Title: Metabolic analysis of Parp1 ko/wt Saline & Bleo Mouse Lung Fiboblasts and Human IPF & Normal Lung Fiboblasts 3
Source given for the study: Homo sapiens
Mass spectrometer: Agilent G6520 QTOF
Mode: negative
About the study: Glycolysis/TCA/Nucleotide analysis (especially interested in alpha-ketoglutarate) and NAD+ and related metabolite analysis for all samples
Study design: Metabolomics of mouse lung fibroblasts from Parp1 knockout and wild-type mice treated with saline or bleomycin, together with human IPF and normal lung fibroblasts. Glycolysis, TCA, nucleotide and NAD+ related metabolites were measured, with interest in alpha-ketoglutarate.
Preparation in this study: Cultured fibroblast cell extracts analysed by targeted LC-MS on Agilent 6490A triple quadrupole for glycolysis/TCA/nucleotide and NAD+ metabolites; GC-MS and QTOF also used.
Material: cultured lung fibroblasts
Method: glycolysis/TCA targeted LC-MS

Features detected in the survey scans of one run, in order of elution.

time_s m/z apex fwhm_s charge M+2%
664 241.215 1.1e3 32 - -
666 116.072 6.0e2 42 - -
667 193.055 1.0e3 5 - -
667 305.020 7.1e2 24 - -
668 284.267 1.2e3 63 - -
668 1176.227 7.6e2 7 - -
668 258.917 5.2e2 8 - -
668 245.041 4.8e2 9 - -
668 882.014 4.6e2 9 - -
669 339.027 6.7e2 31 - -
670 159.844 8.1e2 5 - -
670 235.179 6.9e2 17 - -
670 208.068 5.6e2 8 - -
671 171.139 1.1e3 8 - -
671 1007.991 7.3e2 14 - -
672 1005.010 5.2e2 70 - -
674 241.218 7.7e2 14 - -
674 327.014 5.3e2 19 - -
675 227.200 1.0e3 19 - -
675 709.940 5.6e2 28 - -
675 234.925 5.3e2 9 - -
676 208.073 6.0e2 9 - -
677 285.100 1.0e3 39 - -
677 248.044 8.0e2 17 - -
677 136.891 5.9e2 21 - -
677 176.985 5.8e2 26 - -
677 195.813 5.2e2 6 - -
678 197.808 6.5e2 36 - -
678 140.034 4.7e2 5 - -
679 201.028 4.8e2 18 - -
680 208.069 6.3e2 10 - -
681 176.045 9.7e2 75 - -
681 241.216 9.1e2 49 - -
681 325.018 8.6e2 68 - -
681 994.028 5.1e2 30 - -
683 174.952 4.6e2 5 - -
684 288.910 9.5e2 21 - -
685 305.022 5.5e2 12 - -
686 1080.007 6.5e2 101 - -
686 271.156 5.8e2 10 - -
686 233.923 5.8e2 14 - -
686 161.842 5.2e2 15 - -
686 271.084 4.6e2 35 - -
687 285.097 1.1e3 10 - -
687 258.919 9.2e2 19 - -
687 227.199 9.2e2 5 - -
687 176.987 6.1e2 11 - -
687 160.839 5.9e2 23 - -
688 171.101 9.4e2 21 - -
688 195.811 4.7e2 10 - -
689 263.052 7.0e2 12 - -
689 1008.003 6.9e2 37 - -
689 197.804 6.1e2 13 - -
690 193.053 1.1e3 35 - -
690 281.247 7.9e2 27 - -
690 208.072 7.6e2 11 - -
690 332.915 5.1e2 7 - -
691 258.923 7.6e2 7 - -
691 274.051 6.8e2 34 - -
692 162.838 6.5e2 30 - -
692 136.891 6.3e2 41 - -
693 248.042 8.9e2 23 - -
694 130.085 8.0e2 14 - -
694 882.024 4.9e2 11 - -
695 330.919 6.0e2 18 - -
696 984.011 1.2e3 5 - -
696 227.200 1.0e3 26 - -
696 116.970 9.9e2 46 - -
696 581.957 8.9e2 53 - -
696 288.906 8.7e2 50 - -
696 958.241 8.6e2 7 - -
696 339.032 7.1e2 13 - -
696 195.808 4.6e2 18 - -
697 325.016 1.1e3 23 - -
697 258.919 6.9e2 12 - -
697 233.921 5.4e2 10 - -
697 693.969 5.3e2 36 - -
700 1040.312 4.8e2 9 - -
701 193.056 9.7e2 10 - -
702 142.021 9.3e2 8 - -
704 101.023 6.8e2 7 - -
704 174.989 5.2e2 16 - -
704 199.169 5.0e2 9 - -
705 285.099 1.1e3 28 - -
705 709.928 5.3e2 7 - -
705 235.179 4.7e2 6 - -
705 339.028 4.6e2 23 - -
706 197.807 6.8e2 38 - -
706 253.217 6.6e2 26 - -
707 983.996 1.2e3 10 - -
707 115.075 1.1e3 94 - -
707 757.980 4.7e2 28 - -
708 284.268 1.1e3 30 - -
708 299.002 6.9e2 12 - -
710 101.025 9.0e2 14 - -
710 192.959 5.6e2 51 - -
710 258.922 5.6e2 19 - -
711 121.030 1.2e3 73 - -
711 978.975 6.6e2 38 - -
712 245.042 5.9e2 22 - -
714 233.925 6.3e2 21 - -
714 235.182 5.8e2 41 - -
714 364.886 4.6e2 35 - -
715 882.020 6.6e2 27 - -
715 989.017 4.8e2 12 - -
716 1032.008 4.9e2 44 - -
717 208.072 5.8e2 8 - -
718 288.906 9.3e2 9 - -
718 136.934 5.9e2 16 - -
719 305.021 1.1e3 8 - -
720 269.247 4.9e2 17 - -
721 130.087 5.7e2 36 - -
721 174.991 4.7e2 15 - -
723 230.917 6.1e2 18 - -
723 258.846 6.1e2 8 - -
723 115.040 4.7e2 21 - -
724 235.178 5.1e2 11 - -
724 132.917 4.7e2 16 - -
725 982.404 6.0e2 8 - -
726 281.250 6.1e2 7 - -
726 989.013 4.6e2 22 - -
728 280.975 6.5e2 14 - -
729 193.052 9.1e2 56 - -
729 709.940 5.3e2 64 - -
729 245.044 4.7e2 16 - -
731 299.002 9.0e2 20 - -
731 152.882 8.1e2 24 - -
731 230.921 6.2e2 9 - -
732 235.180 7.8e2 19 - -
732 728.993 6.8e2 94 - -
733 1007.988 6.2e2 10 - -
733 94.980 6.0e2 27 - -
733 1010.021 5.7e2 72 - -
733 258.984 5.5e2 13 - -
733 314.810 5.0e2 8 - -
734 129.092 6.2e2 8 - -
734 210.932 6.1e2 5 - -
736 256.850 1.1e3 16 - -
736 268.799 5.6e2 25 - -
737 208.070 6.5e2 48 - -
737 136.935 5.9e2 26 - -
738 198.968 8.9e2 22 - -
738 199.168 6.6e2 17 - -
739 281.247 8.9e2 25 - -
739 285.098 7.5e2 7 - -
739 182.919 5.0e2 11 - -
740 261.056 8.8e2 12 - -
740 693.975 5.0e2 11 - -
740 1046.007 4.6e2 37 - -
741 328.899 4.6e2 8 - -
742 258.847 1.0e3 12 - -
742 150.885 8.8e2 34 - -
742 127.001 5.6e2 29 - -
743 241.214 7.7e2 6 - -
743 209.066 6.3e2 11 - -
743 288.902 4.8e2 9 - -
743 314.806 4.6e2 9 - -
744 284.266 1.1e3 71 - -
744 328.980 1.0e3 9 - -
744 263.009 7.5e2 11 - -
744 280.894 5.7e2 14 - -
744 183.003 5.4e2 37 - -
745 285.100 9.5e2 148 - -
745 298.838 6.1e2 22 - -
745 260.843 4.6e2 15 - -
746 345.013 1.0e3 57 - -
746 254.959 7.9e2 31 - -
746 250.834 5.8e2 53 - -
746 116.071 4.8e2 10 - -
747 171.136 1.1e3 36 - -
747 230.916 7.9e2 28 - -
748 780.031 9.2e2 9 - -
748 340.988 5.9e2 6 - -
748 276.944 4.8e2 7 - -
749 299.001 7.5e2 15 - -
749 60.017 5.6e2 5 - -
750 856.979 6.9e2 49 - -
751 280.897 6.6e2 7 - -
751 362.977 6.2e2 33 - -
751 136.890 4.6e2 23 - -
752 691.969 9.5e2 11 - -
752 129.090 7.5e2 36 - -
752 180.927 6.7e2 31 - -
752 1005.978 6.2e2 12 - -
753 238.884 1.1e3 65 - -
753 298.838 6.0e2 33 - -
753 909.059 6.0e2 17 - -
753 316.809 5.8e2 15 - -
753 165.040 5.6e2 8 - -
753 288.895 5.4e2 7 - -
753 173.957 5.0e2 14 - -
754 262.928 6.0e2 18 - -
754 322.966 5.6e2 10 - -
754 253.216 5.0e2 24 - -
754 344.930 4.9e2 13 - -
755 176.046 6.8e2 9 - -
755 296.842 6.8e2 9 - -
755 410.984 4.7e2 20 - -
756 304.937 1.1e3 30 - -
756 241.216 1.0e3 64 - -
756 320.968 7.0e2 46 - -
756 182.922 6.0e2 20 - -
757 188.939 9.6e2 23 - -
757 254.959 8.8e2 32 - -
757 280.892 5.9e2 8 - -
757 306.851 5.7e2 37 - -
758 121.028 9.4e2 12 - -
758 204.971 7.9e2 45 - -
758 134.973 4.9e2 11 - -
759 224.932 7.3e2 32 - -
760 171.101 9.2e2 43 - -
760 240.881 7.9e2 71 - -
760 257.044 6.8e2 34 - -
761 316.802 6.6e2 15 - -
762 256.851 1.2e3 76 - -
762 246.897 1.1e3 41 - -
762 200.888 9.2e2 87 - -
762 260.845 5.1e2 22 - -
763 304.854 7.1e2 19 - -
763 245.042 4.7e2 16 - -
764 280.973 9.5e2 29 - -
764 693.970 5.7e2 78 - -
765 1005.975 8.9e2 7 - -
765 94.979 7.9e2 72 - -
765 261.057 7.2e2 8 - -
766 99.006 7.2e2 68 - -
767 258.985 6.2e2 18 - -
767 314.809 6.0e2 14 - -
768 143.020 7.9e2 50 - -
768 233.922 5.0e2 8 - -
768 316.808 5.0e2 16 - -
768 173.960 4.7e2 17 - -
769 386.939 6.1e2 35 - -
770 362.815 6.4e2 51 - -
770 286.970 6.1e2 12 - -
770 1080.014 5.5e2 25 - -
772 262.928 7.8e2 37 - -
772 316.803 6.1e2 12 - -
772 280.895 5.9e2 9 - -
772 156.963 5.1e2 8 - -
773 263.015 7.4e2 16 - -
773 989.007 5.1e2 10 - -
773 909.054 4.9e2 83 - -
774 130.087 6.0e2 11 - -
775 152.882 7.8e2 41 - -
775 127.002 6.8e2 20 - -
775 136.935 5.1e2 28 - -
775 410.986 4.6e2 11 - -
776 182.921 5.2e2 7 - -
776 322.967 5.1e2 7 - -
777 227.201 9.7e2 130 - -
777 245.043 6.3e2 9 - -
778 198.966 1.0e3 62 - -
778 208.072 5.0e2 21 - -
779 261.059 8.8e2 18 - -
780 982.386 8.5e2 8 - -
780 194.940 5.9e2 31 - -
781 280.890 6.2e2 19 - -
781 132.920 4.7e2 22 - -
782 176.044 9.0e2 73 - -
783 230.918 4.8e2 12 - -
784 240.878 6.7e2 8 - -
785 1176.234 9.2e2 92 - -
785 60.017 5.3e2 35 - -
786 171.101 8.6e2 56 - -
786 98.951 5.4e2 14 - -
786 316.805 4.8e2 7 - -
786 939.998 4.7e2 17 - -
787 129.090 7.8e2 23 - -
787 136.889 5.0e2 13 - -
787 866.001 5.0e2 46 - -
787 248.895 4.8e2 22 - -
788 978.977 8.3e2 63 - -
789 246.897 9.1e2 50 - -
789 150.885 7.8e2 53 - -
790 193.052 8.5e2 10 - -
790 304.937 8.0e2 17 - -
790 299.003 7.4e2 27 - -
790 276.939 5.6e2 6 - -
791 201.028 5.0e2 11 - -
792 164.974 5.1e2 17 - -
793 122.966 5.1e2 62 - -
794 298.840 5.0e2 26 - -
794 292.887 4.9e2 9 - -
795 204.969 8.5e2 40 - -
795 130.087 6.8e2 16 - -
795 728.990 5.0e2 8 - -
796 261.060 7.9e2 8 - -
796 581.952 7.4e2 11 - -
796 238.887 6.6e2 8 - -
797 362.812 4.7e2 6 - -
798 245.041 6.0e2 30 - -
798 134.971 5.5e2 28 - -
798 306.849 5.0e2 12 - -
798 270.939 4.7e2 7 - -
799 1176.238 6.9e2 15 - -
801 198.893 9.6e2 23 - -
801 235.180 7.3e2 33 - -
802 856.980 7.4e2 12 - -
802 173.955 5.3e2 18 - -
803 238.882 7.8e2 17 - -
803 143.020 4.8e2 6 - -
804 352.859 6.6e2 35 - -
806 208.070 6.3e2 28 - -
806 254.959 6.2e2 24 - -
807 882.026 6.1e2 55 - -
807 856.993 5.2e2 6 - -
809 232.999 5.0e2 16 - -
810 299.002 7.9e2 18 - -
810 1007.992 6.2e2 38 - -
810 130.088 5.3e2 26 - -
811 199.168 6.6e2 49 - -
812 238.885 6.3e2 18 - -
813 198.968 8.1e2 8 - -
814 98.950 5.9e2 7 - -
815 281.246 7.1e2 12 - -
815 299.007 7.0e2 14 - -
815 969.000 4.7e2 12 - -
816 234.924 5.6e2 13 - -
816 173.958 5.4e2 25 - -
817 187.095 4.6e2 6 - -
818 246.981 8.0e2 8 - -
818 180.928 6.1e2 12 - -
818 757.983 4.6e2 20 - -
819 325.016 6.5e2 29 - -
820 198.892 8.6e2 33 - -
820 122.965 5.1e2 20 - -
821 222.936 4.9e2 6 - -
821 204.971 5.6e2 11 - -
821 352.859 4.8e2 10 - -
822 233.925 5.8e2 6 - -
823 152.882 8.1e2 47 - -
825 281.248 6.7e2 38 - -
825 177.038 4.9e2 6 - -
827 284.267 1.0e3 57 - -
828 256.848 5.7e2 8 - -
828 208.070 5.6e2 17 - -
828 132.920 5.5e2 24 - -
828 195.809 5.2e2 35 - -
829 288.906 1.1e3 25 - -
830 197.806 5.1e2 12 - -
830 999.019 4.6e2 15 - -
831 325.013 7.0e2 5 - -
833 581.956 8.4e2 119 - -
833 1032.010 4.9e2 47 - -
834 246.978 4.7e2 6 - -
834 143.019 4.6e2 8 - -
835 136.936 6.2e2 25 - -
835 116.072 4.9e2 15 - -
836 364.887 7.9e2 38 - -
836 989.013 4.7e2 12 - -
837 241.215 7.6e2 16 - -
837 305.021 6.4e2 40 - -
837 201.026 6.0e2 29 - -
837 130.086 5.0e2 24 - -
838 222.934 6.0e2 6 - -
838 882.016 4.6e2 8 - -
840 171.136 1.1e3 91 - -
840 193.053 9.6e2 21 - -
841 233.922 8.9e2 21 - -
841 996.286 7.0e2 8 - -
841 248.041 5.8e2 13 - -
842 287.909 6.2e2 19 - -
842 352.854 5.0e2 4 - -
843 230.913 4.6e2 13 - -
844 896.015 1.2e3 133 - -
844 693.972 7.3e2 22 - -
844 214.913 5.7e2 9 - -
845 130.090 5.9e2 7 - -
845 200.890 5.5e2 22 - -
846 171.101 9.4e2 13 - -
846 197.806 5.3e2 37 - -
847 1007.999 6.8e2 20 - -
847 173.957 6.4e2 18 - -
847 487.296 5.2e2 12 - -
848 201.023 6.0e2 10 - -
848 245.041 5.9e2 36 - -
848 339.029 5.5e2 16 - -
848 310.899 5.5e2 29 - -
850 269.244 5.5e2 23 - -
850 192.956 4.8e2 14 - -
850 989.022 4.7e2 10 - -
851 121.032 6.9e2 4 - -
852 909.052 5.4e2 49 - -
853 366.884 5.9e2 45 - -
855 978.975 7.3e2 39 - -
855 208.072 7.0e2 23 - -
858 194.908 7.7e2 25 - -
858 268.900 7.3e2 29 - -
858 98.951 5.7e2 43 - -
858 198.960 4.8e2 8 - -
859 233.924 1.1e3 34 - -
859 174.988 5.3e2 7 - -
859 709.938 4.7e2 67 - -
860 194.904 6.0e2 6 - -
860 209.934 5.7e2 35 - -
861 364.884 7.9e2 7 - -
862 310.904 7.1e2 7 - -
862 285.101 6.5e2 10 - -
864 691.978 1.1e3 8 - -
